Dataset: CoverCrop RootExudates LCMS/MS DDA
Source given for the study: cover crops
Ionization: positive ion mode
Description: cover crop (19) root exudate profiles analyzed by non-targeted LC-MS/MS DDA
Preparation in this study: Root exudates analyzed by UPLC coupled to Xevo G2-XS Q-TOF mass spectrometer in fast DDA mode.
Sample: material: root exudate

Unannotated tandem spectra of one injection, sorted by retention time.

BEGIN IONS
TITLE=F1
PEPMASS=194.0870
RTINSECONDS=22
82.0094 5
83.9518 5
93.0380 6
107.0507 100
122.9523 5
135.0470 60
135.1125 7
136.0513 11
140.9656 4
153.1120 5
167.0823 5
END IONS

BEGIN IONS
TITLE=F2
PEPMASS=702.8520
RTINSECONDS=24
226.9526 100
227.9633 4
294.9389 4
302.9766 6
362.9197 23
362.9314 23
362.9438 27
363.9447 6
380.7076 4
430.9065 6
430.9280 7
431.9306 6
494.1219 8
END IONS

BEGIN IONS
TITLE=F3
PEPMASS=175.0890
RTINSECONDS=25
60.0517 6
60.0557 5
70.0656 100
70.0717 25
95.0191 6
97.0827 9
115.0771 6
116.9799 6
120.9538 10
121.9429 6
138.9477 24
138.9538 46
138.9609 13
139.9489 9
END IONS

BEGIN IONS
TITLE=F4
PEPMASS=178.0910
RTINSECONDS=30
66.0456 6
91.0577 100
92.0575 6
92.9625 5
92.9690 6
93.9759 5
96.9389 29
98.9894 9
109.0639 12
119.0492 12
135.0168 7
136.0231 6
162.0738 7
END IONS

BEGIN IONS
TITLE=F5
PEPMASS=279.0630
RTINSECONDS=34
201.0469 100
202.0531 10
END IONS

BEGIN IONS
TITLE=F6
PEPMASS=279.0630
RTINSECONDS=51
201.0465 100
202.0510 12
END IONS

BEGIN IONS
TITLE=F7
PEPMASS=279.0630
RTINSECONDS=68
201.0451 100
201.0560 21
END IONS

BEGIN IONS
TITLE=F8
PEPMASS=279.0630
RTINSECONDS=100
201.0472 100
202.0511 7
END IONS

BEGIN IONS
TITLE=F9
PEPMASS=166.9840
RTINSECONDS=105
77.0367 8
80.9444 5
84.9594 100
84.9650 58
END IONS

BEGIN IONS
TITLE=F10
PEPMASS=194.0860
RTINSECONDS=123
67.9359 5
89.0413 6
107.0512 100
108.0514 12
108.0592 8
135.0439 99
178.0991 11
END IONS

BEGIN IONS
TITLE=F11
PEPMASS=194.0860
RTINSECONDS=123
58.0679 11
67.9492 8
70.9758 6
79.0515 5
84.9367 7
88.9511 6
107.0508 52
107.0562 66
108.0500 5
125.0740 7
126.9546 11
135.0442 100
135.0901 5
136.0410 9
END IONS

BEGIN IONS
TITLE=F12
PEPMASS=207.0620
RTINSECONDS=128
84.9594 100
84.9659 18
104.9568 5
107.0452 5
120.0921 5
120.9578 29
122.9689 9
148.0852 5
149.0171 5
149.0241 5
149.0569 8
150.0674 4
179.0608 5
END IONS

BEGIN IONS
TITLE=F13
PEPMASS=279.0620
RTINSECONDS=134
201.0466 100
202.0509 6
END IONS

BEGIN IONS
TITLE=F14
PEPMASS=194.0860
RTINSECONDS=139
70.9802 5
77.0371 9
89.0411 5
105.0688 4
107.0491 100
116.9603 7
118.0334 8
135.0336 5
135.0425 31
135.0499 35
136.0444 4
END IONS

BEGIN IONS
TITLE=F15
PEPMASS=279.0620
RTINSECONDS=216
201.0462 100
202.0466 4
END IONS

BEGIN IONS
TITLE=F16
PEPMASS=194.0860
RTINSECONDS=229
58.0681 7
70.9788 15
81.9289 8
91.0521 7
96.0869 8
107.0512 100
108.0516 35
121.0625 6
135.0382 18
135.0438 38
135.0503 62
135.0840 8
150.0687 9
177.0579 7
END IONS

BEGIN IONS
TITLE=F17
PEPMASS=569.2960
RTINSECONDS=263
219.0978 89
244.9213 85
335.0939 100
395.1082 67
443.0522 93
444.9382 100
449.2313 70
460.7271 81
534.2538 67
END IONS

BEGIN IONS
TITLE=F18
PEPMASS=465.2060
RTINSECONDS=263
219.0969 43
264.9658 43
317.1209 39
341.8179 67
361.8499 65
383.0331 43
387.8151 46
403.1044 41
406.4728 39
420.0208 43
448.1005 100
END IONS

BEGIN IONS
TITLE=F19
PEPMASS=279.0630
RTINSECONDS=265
173.0557 6
201.0459 100
202.0523 11
END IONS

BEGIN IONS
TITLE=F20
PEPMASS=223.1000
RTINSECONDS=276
96.9742 5
97.9684 100
97.9789 13
100.9205 7
100.9333 6
101.9531 9
106.0896 8
109.0196 7
117.0617 6
120.9630 11
122.9492 6
140.9580 6
141.9331 7
141.9614 6
END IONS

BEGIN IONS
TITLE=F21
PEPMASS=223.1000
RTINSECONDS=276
91.0552 9
92.9719 19
95.0144 18
96.9440 9
96.9672 12
96.9761 7
97.9674 100
100.9335 12
101.9525 6
125.9772 7
137.9640 19
140.9725 6
145.0992 7
183.0353 13
END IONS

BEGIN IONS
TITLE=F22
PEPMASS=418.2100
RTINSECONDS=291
135.0796 50
136.0802 41
149.0974 21
204.8989 60
209.1151 100
210.1207 28
217.0864 21
228.0475 21
255.9522 20
256.2862 20
258.1158 19
290.8934 20
376.2050 28
377.2594 20
END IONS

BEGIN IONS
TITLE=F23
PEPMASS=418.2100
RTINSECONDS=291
140.0725 100
145.1053 53
147.0784 41
161.0978 45
174.1074 41
183.0247 37
209.1210 49
217.0853 37
253.0673 55
253.9529 39
260.1261 39
260.9481 90
331.1354 100
377.2351 45
END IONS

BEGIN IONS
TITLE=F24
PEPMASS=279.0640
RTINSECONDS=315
201.0468 100
202.0530 10
END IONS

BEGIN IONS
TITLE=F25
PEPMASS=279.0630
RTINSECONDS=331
173.0513 4
201.0475 100
202.0529 7
END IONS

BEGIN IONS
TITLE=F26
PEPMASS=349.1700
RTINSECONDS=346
140.9459 44
179.0727 75
180.9490 41
181.0009 100
192.0328 43
200.0255 34
220.8800 70
221.0912 51
233.1185 43
249.0658 44
263.1569 41
264.1503 52
267.0759 39
330.7395 49
END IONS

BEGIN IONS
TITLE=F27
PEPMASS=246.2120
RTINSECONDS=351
70.0670 31
86.1112 5
88.0766 100
88.0841 20
93.0791 6
102.0906 40
102.0980 13
103.0948 4
106.0868 60
124.0878 10
184.2025 9
202.2146 6
228.2352 83
229.2374 8
END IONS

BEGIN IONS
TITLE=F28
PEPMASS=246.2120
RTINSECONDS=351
70.0631 11
70.0675 33
88.0768 87
102.0925 69
103.0977 8
106.0848 52
106.0912 59
124.0837 7
124.0940 13
184.1987 8
202.2114 8
202.2225 9
228.2325 100
229.2407 34
END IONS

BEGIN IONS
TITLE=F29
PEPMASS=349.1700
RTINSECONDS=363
114.1003 100
133.9266 34
151.1505 33
178.1192 41
202.8831 48
211.0542 41
217.8465 34
218.9275 33
220.8847 48
229.1250 54
282.1289 36
291.1631 44
291.1723 39
331.1947 69
END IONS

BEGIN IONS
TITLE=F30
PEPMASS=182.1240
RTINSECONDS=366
69.0035 5
69.0686 14
77.0418 8
79.0543 8
81.0621 7
96.0793 6
97.0046 9
97.9699 15
97.9766 9
100.9582 5
114.0916 100
114.0983 40
END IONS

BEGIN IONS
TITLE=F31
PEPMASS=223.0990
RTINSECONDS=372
56.9462 8
93.9782 15
96.9347 24
96.9553 6
97.9486 7
97.9642 28
97.9711 100
100.9401 14
122.9461 5
123.0774 6
137.9669 13
140.9579 6
141.9381 9
141.9493 6
END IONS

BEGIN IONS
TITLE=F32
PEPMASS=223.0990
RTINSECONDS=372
96.9031 6
96.9394 18
97.9434 7
97.9679 100
100.9357 8
111.0422 6
137.9727 11
141.9166 6
141.9600 6
141.9675 11
183.0331 6
191.0060 8
196.1187 8
205.0606 7
END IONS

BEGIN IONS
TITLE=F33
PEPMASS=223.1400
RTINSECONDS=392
77.0403 7
79.0586 6
83.0857 9
93.0730 5
96.9385 11
97.9436 8
97.9700 100
99.9349 9
122.9562 6
137.0353 6
140.9856 9
149.1000 11
END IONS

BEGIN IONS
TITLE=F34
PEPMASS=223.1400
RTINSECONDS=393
83.0178 17
85.0288 9
93.0698 14
95.0843 10
96.9330 7
96.9697 9
97.9511 8
97.9711 100
100.9349 19
121.0648 7
135.1230 10
141.9580 13
145.1074 8
182.1087 10
END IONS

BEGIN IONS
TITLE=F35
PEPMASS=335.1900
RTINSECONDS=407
78.9769 21
119.0804 8
126.0324 11
149.0313 15
162.1047 9
172.8656 10
194.0260 8
250.9719 8
253.1094 17
254.1305 12
263.1629 11
277.1855 9
279.1982 8
317.2173 100
END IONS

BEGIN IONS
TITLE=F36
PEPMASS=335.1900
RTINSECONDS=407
109.9884 78
164.0460 42
166.9612 41
207.1356 39
236.8701 37
237.1220 42
253.0790 51
253.1181 100
265.1645 41
271.1573 58
277.0311 44
278.9712 66
317.2105 98
317.2323 90
END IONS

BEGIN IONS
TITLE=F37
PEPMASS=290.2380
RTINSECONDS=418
88.0750 14
122.0843 8
167.0392 6
242.2469 100
243.2550 17
END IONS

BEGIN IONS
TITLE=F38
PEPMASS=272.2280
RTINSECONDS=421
86.0593 19
100.0759 30
118.0860 4
172.9451 4
196.2076 4
230.1402 10
254.2488 100
255.2501 13
END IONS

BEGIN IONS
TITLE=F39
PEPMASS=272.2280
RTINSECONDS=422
70.0691 9
86.0606 30
100.0728 19
100.0791 57
104.0751 9
157.1002 7
167.1436 9
172.9551 7
210.9625 6
212.2360 6
224.2407 6
231.1937 7
254.2482 100
255.2484 9
END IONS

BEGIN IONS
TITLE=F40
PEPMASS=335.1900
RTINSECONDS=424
135.9845 33
153.0170 29
165.0890 48
181.0202 33
193.1266 31
207.0943 49
219.1649 29
235.1096 86
235.1551 46
236.1330 43
246.0342 73
249.1385 31
253.1179 100
275.1199 37
END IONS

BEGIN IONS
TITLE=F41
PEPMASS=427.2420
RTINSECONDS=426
125.0956 29
210.0787 42
235.0731 100
266.0931 27
297.8371 26
299.0426 28
317.1352 28
331.1368 26
337.0857 26
340.0641 27
343.1998 37
356.2050 26
381.9385 26
382.1020 42
END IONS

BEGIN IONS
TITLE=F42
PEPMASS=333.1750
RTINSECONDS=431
107.0503 20
153.0271 23
171.0519 18
172.0715 24
179.9191 30
182.0430 19
205.8993 23
223.1006 21
247.1639 27
251.1452 100
251.1578 24
262.1821 48
275.1212 28
278.2056 23
END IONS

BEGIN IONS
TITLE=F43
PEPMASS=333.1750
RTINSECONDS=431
125.0636 53
127.1151 64
139.0239 53
143.9990 56
160.8645 69
163.0813 67
190.9831 64
191.1322 58
205.0619 58
225.1194 100
247.1044 56
251.1574 61
287.0438 56
292.9756 53
END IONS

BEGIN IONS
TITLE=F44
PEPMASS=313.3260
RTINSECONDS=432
91.0586 13
156.0316 7
175.0738 9
184.9924 5
199.0766 6
203.1277 6
231.0651 6
232.9427 5
234.9428 7
236.1221 6
244.0611 5
272.1513 5
272.1731 12
296.3352 100
END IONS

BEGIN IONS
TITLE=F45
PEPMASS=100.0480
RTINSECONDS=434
59.0328 23
69.0325 34
80.0496 27
98.0619 100
END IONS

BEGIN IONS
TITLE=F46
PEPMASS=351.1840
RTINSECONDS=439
107.0464 15
121.0615 15
136.0551 18
177.0952 34
179.0666 32
205.0847 20
233.1136 18
235.1337 18
249.1457 23
263.1539 48
277.1393 100
291.1597 42
306.1837 26
333.2117 20
END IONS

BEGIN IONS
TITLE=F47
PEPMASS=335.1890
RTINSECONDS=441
82.9438 41
137.0619 43
175.8680 45
207.1107 75
211.0609 43
222.9956 43
236.9688 43
249.1234 89
256.0877 48
263.9954 45
278.1723 48
317.2039 100
317.2152 100
318.2133 43
END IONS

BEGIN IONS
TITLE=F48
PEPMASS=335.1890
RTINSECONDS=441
121.0856 43
138.1251 30
147.0214 35
205.0997 31
205.9556 71
206.9324 43
208.1084 31
212.9426 46
221.1141 94
249.1223 37
253.1069 35
253.1148 100
317.2081 41
320.1671 31
END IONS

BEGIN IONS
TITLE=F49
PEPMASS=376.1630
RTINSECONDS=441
137.0986 4
185.0986 4
214.0816 13
215.0907 100
216.0930 7
264.0700 13
318.2099 5
322.1207 4
335.2641 4
END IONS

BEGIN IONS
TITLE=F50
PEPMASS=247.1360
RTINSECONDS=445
93.0188 9
107.0837 6
124.0853 100
124.0963 32
125.0936 12
134.9714 6
147.1191 12
147.1258 13
148.0948 17
165.0297 8
165.0535 25
177.1119 7
201.0960 6
215.1212 7
END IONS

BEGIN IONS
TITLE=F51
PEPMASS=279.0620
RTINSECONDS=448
201.0465 100
202.0500 11
END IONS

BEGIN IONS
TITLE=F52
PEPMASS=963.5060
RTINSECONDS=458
262.0450 8
451.1117 6
826.9567 8
881.8699 6
895.5557 6
904.3212 6
963.4938 100
END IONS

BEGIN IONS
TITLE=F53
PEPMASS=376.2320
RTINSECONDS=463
147.0831 10
208.1484 9
209.1317 65
215.0833 12
218.1278 16
219.1174 18
275.1845 9
292.2015 27
293.1790 20
293.1891 62
302.1819 100
302.1948 58
303.1865 9
358.2572 9
END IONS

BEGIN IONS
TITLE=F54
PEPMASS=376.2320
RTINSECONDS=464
126.0554 8
209.1267 43
209.1356 12
218.1329 10
219.1183 10
275.1831 11
292.1952 28
292.2062 44
293.1883 63
294.1961 9
302.1871 100
302.2025 14
303.1914 13
358.2558 20
END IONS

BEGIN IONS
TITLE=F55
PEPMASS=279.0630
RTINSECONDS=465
173.0535 4
201.0467 100
202.0519 13
END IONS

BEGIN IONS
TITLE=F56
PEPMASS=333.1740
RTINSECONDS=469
179.0661 34
181.0957 33
189.0026 41
206.8605 31
207.0959 31
210.0947 100
219.8843 33
229.0244 40
249.1331 34
251.1502 48
275.1632 33
293.9904 31
317.2325 53
END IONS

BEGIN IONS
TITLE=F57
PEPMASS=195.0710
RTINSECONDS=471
65.0387 8
77.0387 25
78.0419 5
79.0547 4
91.0565 4
93.0351 17
95.0508 100
113.9667 8
121.0276 94
122.0345 10
149.0571 13
149.0646 28
END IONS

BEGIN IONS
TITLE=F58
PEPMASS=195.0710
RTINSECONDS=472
65.0417 5
77.0374 41
77.0432 10
93.0330 12
95.0500 93
107.0517 5
121.0289 100
122.0371 5
149.0592 15
180.0911 4
END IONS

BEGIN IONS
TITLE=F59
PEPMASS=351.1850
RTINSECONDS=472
136.0447 13
149.0578 28
154.0199 12
178.0958 14
207.1015 12
207.1453 15
237.1234 23
249.1083 100
249.1239 16
250.1085 14
263.1726 24
265.1172 16
291.1566 18
305.1776 43
END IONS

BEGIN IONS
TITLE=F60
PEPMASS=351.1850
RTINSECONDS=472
93.0328 21
149.0540 15
150.0692 15
163.0736 17
193.0883 18
221.0844 15
249.1073 100
249.1228 24
250.1032 14
263.1338 36
277.1363 15
277.1571 24
277.1786 26
291.1637 17
END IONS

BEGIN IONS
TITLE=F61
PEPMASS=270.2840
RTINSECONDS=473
81.0683 22
107.0900 26
111.0424 25
118.0710 29
121.0556 26
122.1009 24
127.0713 31
144.1738 100
159.0905 22
162.0426 25
188.9753 26
208.0746 25
249.0821 22
254.1099 41
END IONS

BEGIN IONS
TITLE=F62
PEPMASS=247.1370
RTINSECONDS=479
66.0325 12
83.0633 7
97.9540 5
105.0700 18
116.9391 5
124.0878 100
125.0805 8
125.0937 8
138.9082 7
147.0235 18
147.0992 5
148.0827 5
188.0611 6
END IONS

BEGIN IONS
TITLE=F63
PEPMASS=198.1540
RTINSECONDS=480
67.0562 6
72.9913 12
74.9366 6
77.0345 4
81.0742 6
86.0635 100
97.9378 5
98.0586 5
100.0671 4
116.9797 14
END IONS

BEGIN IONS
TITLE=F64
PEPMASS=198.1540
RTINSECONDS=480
70.0671 5
72.9884 10
81.0722 5
86.0604 100
116.9829 5
END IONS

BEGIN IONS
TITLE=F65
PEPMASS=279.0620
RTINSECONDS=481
173.0524 5
201.0470 100
202.0514 8
END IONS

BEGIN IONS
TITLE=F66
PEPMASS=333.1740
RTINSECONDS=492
95.0887 45
111.0395 48
145.0074 41
160.9894 61
165.0225 41
165.1359 100
210.8342 41
211.0983 64
219.1558 75
233.1224 41
251.1409 41
253.1151 48
286.0509 66
END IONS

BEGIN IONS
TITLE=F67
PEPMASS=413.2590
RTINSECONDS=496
96.9257 19
139.0522 100
171.0473 20
194.0489 17
211.1069 55
233.1132 20
239.0350 29
252.0521 18
279.1592 30
307.9007 26
332.7885 20
339.1373 17
372.8049 21
END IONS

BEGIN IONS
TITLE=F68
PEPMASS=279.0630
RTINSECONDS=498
201.0467 100
202.0509 11
END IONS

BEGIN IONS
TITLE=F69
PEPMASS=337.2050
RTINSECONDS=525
81.0758 15
92.0627 14
122.0719 15
135.0414 15
165.0881 17
177.1282 24
207.0992 19
221.1087 17
235.1271 100
235.1375 70
249.1427 31
263.1534 23
291.1974 31
319.2301 28
END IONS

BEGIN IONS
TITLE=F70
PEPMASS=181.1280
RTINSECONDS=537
55.9453 12
57.9326 5
67.0552 9
95.0492 5
95.0898 5
95.9677 6
98.9618 100
98.9671 27
105.0689 7
111.0651 16
121.0846 7
123.0739 5
125.0634 5
179.0131 7
END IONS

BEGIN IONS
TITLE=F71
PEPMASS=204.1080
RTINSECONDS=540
107.0704 7
120.0743 5
120.0821 8
121.0866 11
146.0773 8
174.0889 9
174.0992 24
188.1048 80
189.1169 100
189.1285 15
190.1170 14
190.1308 11
END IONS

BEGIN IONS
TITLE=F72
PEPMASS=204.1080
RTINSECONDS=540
106.0625 4
120.0800 18
120.0896 5
140.9842 5
146.0961 5
147.0647 7
147.0701 7
159.1159 5
174.0934 63
188.1012 22
188.1127 100
189.1110 76
189.1221 45
190.1199 6
END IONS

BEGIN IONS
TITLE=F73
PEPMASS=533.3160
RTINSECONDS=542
98.9849 100
155.0470 31
211.1073 32
211.1240 6
267.1734 9
END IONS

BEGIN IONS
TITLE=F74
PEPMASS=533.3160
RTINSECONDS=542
98.9846 100
155.0484 56
211.1105 43
267.1716 13
END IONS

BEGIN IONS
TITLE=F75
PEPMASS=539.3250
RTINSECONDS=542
161.0578 11
217.1112 7
217.1222 18
273.1789 100
274.1852 13
END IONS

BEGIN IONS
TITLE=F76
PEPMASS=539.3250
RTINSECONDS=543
155.9877 5
161.0494 7
163.0786 5
217.1153 23
226.9066 12
273.1224 4
273.1793 100
273.1959 14
274.1828 10
395.2847 5
424.7412 9
481.7893 6
END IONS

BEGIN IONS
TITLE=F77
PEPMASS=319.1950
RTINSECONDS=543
133.0941 57
137.0269 52
177.0939 47
178.9081 78
198.1258 50
209.0478 47
210.0875 50
211.1420 66
232.9882 62
237.0882 100
244.1854 69
261.2023 92
273.2401 57
279.1804 50
END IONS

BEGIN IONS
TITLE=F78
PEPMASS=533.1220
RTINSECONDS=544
98.9834 68
111.0784 75
155.0460 71
208.1358 64
211.1142 71
221.1068 64
238.8849 93
267.1719 82
275.1645 86
318.1554 68
446.8941 79
448.0981 100
485.3171 82
515.2632 71
END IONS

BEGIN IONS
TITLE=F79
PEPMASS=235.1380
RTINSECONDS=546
76.0059 9
91.0393 8
119.0885 7
120.9572 7
123.0472 7
124.0833 7
135.0802 6
148.0937 17
163.0768 16
164.0801 7
179.1070 100
179.1572 6
180.1116 11
192.9938 7
END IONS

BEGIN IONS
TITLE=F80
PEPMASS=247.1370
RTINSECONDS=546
79.0559 5
91.0535 8
95.9657 6
107.0619 17
121.0986 6
123.0285 6
124.0897 100
127.0657 15
127.9963 10
135.1146 6
148.0952 19
159.1242 7
178.9937 7
192.1334 6
END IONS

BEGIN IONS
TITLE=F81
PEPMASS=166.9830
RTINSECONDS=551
77.0389 6
84.9560 38
84.9613 100
85.9640 11
92.0508 5
127.0593 6
138.0813 5
139.0915 12
153.0639 5
END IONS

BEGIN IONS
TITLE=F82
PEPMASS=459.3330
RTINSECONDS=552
97.0646 39
100.1237 30
201.1272 22
209.1171 29
289.0778 27
295.2281 30
335.1539 31
335.8357 70
377.7989 19
415.2059 20
443.2151 27
459.3305 100
END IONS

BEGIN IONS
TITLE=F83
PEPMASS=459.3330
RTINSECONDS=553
132.0798 49
132.9942 61
259.1388 59
281.0098 78
282.1089 44
299.7931 49
328.1250 51
336.8222 56
374.2231 83
378.1782 46
396.1646 100
396.2823 51
432.1952 44
441.0806 51
END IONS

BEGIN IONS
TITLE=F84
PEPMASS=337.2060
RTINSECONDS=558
125.0229 17
136.0467 18
137.0567 14
207.0997 100
221.1529 13
235.1285 24
235.1384 27
235.1598 16
249.1497 18
249.1832 51
263.1639 12
264.1694 17
291.1883 14
305.2090 18
END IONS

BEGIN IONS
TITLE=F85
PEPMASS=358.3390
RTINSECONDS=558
71.0898 7
95.0886 5
102.0908 12
106.0826 20
106.0946 18
162.9192 5
186.9200 17
202.1152 6
212.9899 9
277.1994 6
340.3454 23
340.3581 100
340.3794 8
341.3704 16
END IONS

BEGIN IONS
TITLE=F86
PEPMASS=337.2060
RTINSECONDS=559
93.0380 37
125.0244 45
136.0499 38
149.0574 20
149.0641 29
207.0907 21
207.1001 100
207.1426 25
221.1138 40
235.1294 21
235.1709 20
249.1887 32
277.1873 28
306.0971 18
END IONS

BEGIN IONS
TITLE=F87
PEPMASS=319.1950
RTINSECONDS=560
132.9895 31
137.1462 41
138.0952 100
147.9727 20
179.9168 26
196.1010 20
201.0454 24
219.1401 20
229.8937 20
230.0995 24
257.0435 22
279.0996 81
279.1260 24
301.1613 40
END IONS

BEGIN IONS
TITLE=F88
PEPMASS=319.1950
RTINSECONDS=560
105.0701 61
119.0879 55
191.0361 58
196.8643 61
201.0445 61
207.1212 73
236.1163 82
237.1177 61
247.1822 55
261.1927 67
279.0712 91
279.1781 100
279.2334 73
302.1287 79
END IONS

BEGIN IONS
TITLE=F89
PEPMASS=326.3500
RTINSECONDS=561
91.0576 30
135.0882 100
156.9797 40
186.2228 67
226.8794 44
229.0972 51
241.1082 43
243.1025 43
249.8363 35
285.0963 33
285.1803 44
286.1624 35
287.1226 44
287.1792 38
END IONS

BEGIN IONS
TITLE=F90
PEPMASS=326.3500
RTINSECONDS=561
83.0148 55
101.0556 27
125.1021 47
156.8946 27
169.0177 31
186.2211 69
202.8071 57
215.8853 38
222.0929 45
225.1441 28
239.0940 28
285.1044 55
285.1166 100
286.1091 47
END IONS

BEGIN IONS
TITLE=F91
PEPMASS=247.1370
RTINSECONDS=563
83.0591 6
94.0718 5
97.1056 11
105.0769 9
107.0617 13
107.0954 6
124.0868 100
124.0940 44
125.0910 16
148.0781 17
160.0994 6
165.1201 9
207.0997 8
218.1105 6
END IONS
